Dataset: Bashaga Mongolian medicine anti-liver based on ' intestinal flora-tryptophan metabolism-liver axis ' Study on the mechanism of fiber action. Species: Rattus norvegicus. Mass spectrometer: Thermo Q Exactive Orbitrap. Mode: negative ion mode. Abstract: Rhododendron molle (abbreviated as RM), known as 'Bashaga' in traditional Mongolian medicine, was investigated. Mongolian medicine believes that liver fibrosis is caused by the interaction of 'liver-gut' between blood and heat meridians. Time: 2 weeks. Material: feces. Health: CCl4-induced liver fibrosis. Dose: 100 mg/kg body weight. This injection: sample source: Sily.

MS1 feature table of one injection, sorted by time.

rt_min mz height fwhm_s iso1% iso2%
10.07 513.288 3.4e4 15 - -
10.10 401.142 5.4e5 9 24 -
10.10 297.243 2.7e5 13 18 -
10.10 430.145 1.8e5 7 - -
10.10 471.348 8.7e4 24 - -
10.10 239.128 5.6e4 50 - -
10.10 260.916 4.6e4 58 - -
10.10 714.471 3.6e4 15 - -
10.10 369.210 3.0e4 17 - -
10.14 471.311 3.1e5 9 33 -
10.14 455.317 2.4e5 9 - -
10.14 453.195 1.5e5 6 - -
10.14 372.258 1.4e5 6 - -
10.14 594.377 1.1e5 17 - -
10.14 209.918 9.6e4 78 - -
10.14 269.212 4.8e4 17 - -
10.14 523.308 4.7e4 30 - -
10.18 701.431 2.8e5 6 - -
10.18 565.341 8.3e4 13 - -
10.18 501.343 7.7e4 9 - -
10.18 587.431 3.9e4 32 - -
10.18 415.179 3.8e4 13 - -
10.18 367.906 3.6e4 50 - -
10.18 491.337 3.2e4 24 - -
10.21 577.359 3.1e5 9 - -
10.21 118.926 2.3e5 13 - -
10.21 535.273 5.8e4 15 - -
10.21 275.906 4.8e4 56 - -
10.21 235.843 4.1e4 58 - -
10.25 374.270 3.5e5 9 - -
10.25 444.311 3.5e5 15 37 -
10.25 406.145 3.5e5 6 29 -
10.25 396.116 2.6e5 6 - -
10.25 149.993 1.7e5 163 - -
10.25 455.348 1.6e5 6 - -
10.25 439.246 1.2e5 22 - -
10.25 447.311 5.8e4 15 - -
10.25 629.438 5.1e4 22 - -
10.25 957.543 4.4e4 22 - -
10.25 614.535 4.2e4 15 - -
10.25 401.200 4.0e4 11 - -
10.25 347.259 3.7e4 11 - -
10.25 782.443 3.4e4 19 - -
10.25 313.836 3.2e4 22 - -
10.28 112.984 5.6e5 92 - -
10.28 528.401 5.6e5 9 - -
10.28 462.120 3.5e5 9 27 -
10.28 607.458 3.1e5 13 34 -
10.28 472.339 2.0e5 9 22 83
10.28 507.272 1.9e5 13 - -
10.28 375.148 1.7e5 9 - -
10.28 134.896 1.7e5 13 - -
10.28 461.327 1.7e5 13 30 -
10.28 482.396 1.4e5 9 - -
10.28 393.137 1.3e5 9 - -
10.28 382.296 1.3e5 9 - -
10.28 537.320 1.0e5 17 - -
10.28 402.322 8.3e4 9 - -
10.28 146.922 7.4e4 13 - -
10.28 148.969 6.9e4 24 - -
10.28 431.192 6.7e4 9 - -
10.28 489.231 5.6e4 6 - -
10.28 914.521 4.3e4 9 - -
10.32 440.211 3.5e5 9 - -
10.32 391.306 3.3e5 9 - -
10.32 354.150 3.0e5 13 - -
10.32 564.338 2.2e5 17 - -
10.32 407.203 2.2e5 9 - -
10.32 609.473 1.2e5 9 - -
10.32 447.347 1.0e5 11 - -
10.32 411.145 1.0e5 13 - -
10.32 321.043 8.9e4 11 - -
10.32 328.903 8.2e4 41 - -
10.32 459.348 8.1e4 11 - -
10.32 424.193 7.7e4 9 - -
10.32 225.222 6.8e4 13 - -
10.32 631.525 6.5e4 6 - -
10.32 171.946 5.5e4 26 - -
10.32 115.923 5.1e4 41 - -
10.32 147.962 4.9e4 11 - -
10.32 515.246 4.5e4 11 - -
10.32 467.316 3.3e4 19 - -
10.35 113.925 4.9e5 37 - -
10.35 385.169 2.9e5 9 24 -
10.35 353.231 2.5e5 9 21 -
10.35 457.332 1.4e5 9 - -
10.35 370.221 1.1e5 9 - -
10.35 352.285 8.5e4 19 - -
10.35 421.218 6.1e4 13 - -
10.35 441.231 5.8e4 19 - -
10.35 299.919 4.2e4 17 - -
10.39 229.915 5.9e4 37 - -
10.39 342.872 5.7e4 47 - -
10.39 117.931 3.9e4 13 - -
10.39 228.905 3.7e4 28 - -
10.39 306.919 3.2e4 17 - -
10.39 254.852 3.0e4 32 - -
10.43 118.926 3.6e5 32 - -
10.43 434.291 1.9e5 7 - -
10.43 463.285 1.7e5 11 - -
10.43 116.923 9.3e4 34 - -
10.43 611.407 5.1e4 11 - -
10.43 573.288 4.9e4 15 - -
10.43 415.322 4.7e4 15 - -
10.43 316.779 4.3e4 26 - -
10.43 365.141 4.2e4 11 - -
10.43 117.018 4.1e4 30 - -
10.43 738.507 3.1e4 19 - -
10.46 509.288 5.0e5 9 31 -
10.46 117.918 3.9e5 41 - -
10.46 621.436 3.6e5 13 30 -
10.46 346.101 3.4e5 9 - -
10.46 356.129 3.3e5 9 27 -
10.46 412.104 3.2e5 9 21 -
10.46 339.126 2.1e5 9 - -
10.46 473.363 1.6e5 13 41 -
10.46 325.132 1.6e5 9 - -
10.46 199.850 1.1e5 52 24 -
10.46 325.217 9.7e4 9 - -
10.46 461.363 9.2e4 9 - -
10.46 214.859 6.6e4 32 - -
10.46 539.335 5.6e4 13 - -
10.46 274.885 5.0e4 34 - -
10.46 587.467 4.9e4 9 - -
10.46 347.223 4.5e4 15 - -
10.46 116.894 4.1e4 19 - -
10.46 102.955 3.6e4 15 - -
10.46 539.231 3.6e4 9 - -
10.50 297.153 5.3e5 34 18 6
10.50 338.270 5.2e5 17 22 -
10.50 465.304 4.7e5 101 - -
10.50 327.290 1.9e5 21 - -
10.50 431.316 1.5e5 19 - -
10.50 141.923 1.3e5 39 - -
10.50 400.285 1.0e5 11 - -
10.50 304.937 9.8e4 34 - -
10.50 565.359 6.4e4 9 - -
10.50 477.267 5.1e4 50 - -
10.50 406.258 4.6e4 9 - -
10.50 145.050 3.6e4 75 - -
10.50 507.315 3.2e4 15 - -
10.50 238.931 3.0e4 47 - -
10.53 378.301 5.4e5 9 24 -
10.53 386.291 2.4e5 9 - -
10.53 217.853 1.3e5 45 - -
10.53 475.343 1.2e5 9 - -
10.53 715.391 9.4e4 15 - -
10.53 257.846 7.5e4 32 - -
10.53 174.886 5.5e4 30 - -
10.53 212.910 5.5e4 22 - -
10.53 338.761 3.5e4 11 - -
10.53 377.106 3.3e4 30 - -
10.53 356.956 3.1e4 36 - -
10.57 366.301 1.4e5 15 - -
10.57 478.226 7.4e4 9 - -
10.57 223.840 5.0e4 28 - -
10.57 359.863 4.9e4 24 - -
10.57 207.102 4.9e4 15 - -
10.57 215.001 4.7e4 23 - -
10.57 218.852 4.5e4 32 - -
10.61 512.135 1.5e5 9 - -
10.61 419.317 1.0e5 6 - -
10.61 202.905 9.1e4 30 - -
10.61 705.530 7.8e4 9 - -
10.61 191.107 5.5e4 24 - -
10.61 323.813 5.2e4 28 - -
10.61 257.856 5.0e4 19 - -
10.61 302.957 4.7e4 24 - -
10.61 384.908 4.4e4 19 - -
10.61 174.001 3.2e4 32 - -
10.61 378.753 3.2e4 15 - -
10.61 308.865 3.0e4 26 - -
10.61 285.841 3.0e4 34 - -
10.64 559.407 5.0e5 9 - -
10.64 417.301 4.6e5 9 - -
10.64 397.168 7.8e4 17 - -
10.64 238.835 5.8e4 28 - -
10.64 382.221 5.1e4 9 - -
10.64 574.451 3.9e4 32 - -
10.64 427.179 3.5e4 11 - -
10.64 159.985 3.1e4 24 - -
10.68 427.298 4.3e5 9 22 -
10.68 256.846 2.8e5 60 - -
10.68 267.928 1.9e5 39 - -
10.68 454.317 1.8e5 6 - -
10.68 427.215 1.3e5 6 - -
10.68 184.915 1.2e5 69 - -
10.68 456.273 9.8e4 13 - -
10.68 401.925 6.6e4 30 - -
10.68 376.853 4.1e4 17 - -
10.68 222.001 4.0e4 19 - -
10.68 297.965 3.5e4 17 - -
10.68 343.925 3.5e4 21 - -
10.71 466.307 1.7e5 94 - -
10.71 399.184 1.6e5 13 - -
10.71 284.841 1.6e5 36 - -
10.71 535.309 1.3e5 21 41 -
10.71 382.145 1.1e5 6 - -
10.71 372.116 8.4e4 13 - -
10.71 497.294 7.5e4 28 - -
